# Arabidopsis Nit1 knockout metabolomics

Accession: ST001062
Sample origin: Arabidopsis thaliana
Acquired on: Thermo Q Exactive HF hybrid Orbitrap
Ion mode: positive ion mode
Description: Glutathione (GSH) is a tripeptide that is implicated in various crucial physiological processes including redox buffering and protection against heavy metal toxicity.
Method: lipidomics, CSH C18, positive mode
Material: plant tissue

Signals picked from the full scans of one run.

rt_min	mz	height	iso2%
6.19	893.0743	4.6e5	-
6.19	223.1369	4.3e5	-
6.20	893.4614	3.4e6	-
6.20	720.5539	1.8e6	-
6.20	215.0885	7.1e5	-
6.21	838.6579	1.1e6	-
6.21	568.4278	8.9e5	-
6.21	878.5221	6.1e5	-
6.21	751.5515	5.0e5	-
6.21	928.1618	3.3e5	-
6.22	214.1013	9.1e5	-
6.22	937.5313	4.7e5	-
6.22	170.0967	3.9e5	-
6.23	684.2039	6.0e5	-
6.24	552.4329	1.4e6	-
6.24	685.2040	5.4e5	-
6.24	894.0317	4.2e5	-
6.24	912.6916	3.5e5	-
6.25	844.6077	2.5e6	14
6.25	870.6216	1.2e6	-
6.25	584.5254	5.5e5	-
6.25	551.4254	5.1e5	-
6.25	688.5731	3.6e5	-
6.25	938.5407	6.5e5	-
6.25	782.6451	5.3e5	-
6.25	191.0705	4.9e5	-
6.25	840.6509	4.3e5	-
6.25	896.6752	3.6e5	-
6.25	747.6093	3.5e5	-
6.27	749.6238	2.6e6	16
6.27	746.5713	9.9e5	-
6.27	679.6184	9.1e5	-
6.27	748.6149	4.3e5	-
6.27	800.6618	3.5e5	-
6.28	810.6016	8.9e5	-
6.28	826.6771	6.9e5	-
6.28	543.4929	5.6e5	-
6.28	848.6610	4.0e5	-
6.28	732.6664	3.6e5	-
6.28	766.6520	3.3e5	-
6.28	302.1448	5.5e5	-
6.29	907.5347	2.6e6	19
6.29	961.5310	1.0e6	38
6.29	697.6284	5.3e5	-
6.29	812.6947	5.3e5	-
6.29	737.6217	3.8e5	-
6.29	1026.6531	3.6e5	-
6.29	866.5896	3.3e5	-
6.30	789.6169	1.7e6	16
6.30	666.6034	3.9e5	-
6.30	532.4402	3.8e5	-
6.30	681.6237	3.8e5	-
6.30	663.4543	3.8e5	-
6.30	479.3933	3.3e5	-
6.31	214.1018	1.3e6	-
6.31	214.0729	4.7e5	-
6.31	142.0041	3.5e5	-
6.31	214.9546	3.4e5	-
6.31	214.0341	3.3e5	-
6.32	631.4708	2.8e6	9
6.32	593.5150	1.8e6	6
6.32	152.6324	1.5e6	-
6.32	152.6363	9.3e5	-
6.32	683.4847	8.7e5	-
6.32	680.6213	8.2e5	-
6.32	152.8832	6.4e5	-
6.32	263.2371	6.2e5	-
6.32	153.8711	5.7e5	-
6.32	152.8871	3.9e5	-
6.32	535.4728	3.5e5	-
6.32	153.8751	3.4e5	-
6.33	867.5435	3.1e6	27
6.34	673.4556	7.3e5	36
6.35	214.0742	7.0e5	-
6.35	214.0339	3.9e5	-
6.36	931.5957	1.5e6	22
6.36	536.6141	4.5e5	-
6.36	693.5287	3.3e5	-
6.36	214.0995	1.1e6	-
6.36	226.9515	3.5e5	-
6.36	259.1478	3.3e5	-
6.37	141.0006	4.0e6	-
6.37	163.1331	1.8e6	-
6.37	195.1577	3.3e5	-
6.39	664.5891	1.7e6	17
6.40	878.6704	2.3e6	17
6.40	856.6888	1.4e6	19
6.40	413.2668	9.9e5	-
6.40	156.1134	9.9e5	-
6.40	657.4866	6.2e5	-
6.40	601.5193	4.0e5	-
6.40	619.5289	3.3e5	-
6.41	794.5683	2.2e6	12
6.41	852.6550	1.8e6	16
6.41	830.6730	1.2e6	14
6.41	866.6653	9.0e5	-
6.41	816.5498	7.7e5	-
6.41	209.0811	7.0e5	-
6.41	769.4878	6.7e5	-
6.41	798.6021	6.1e5	-
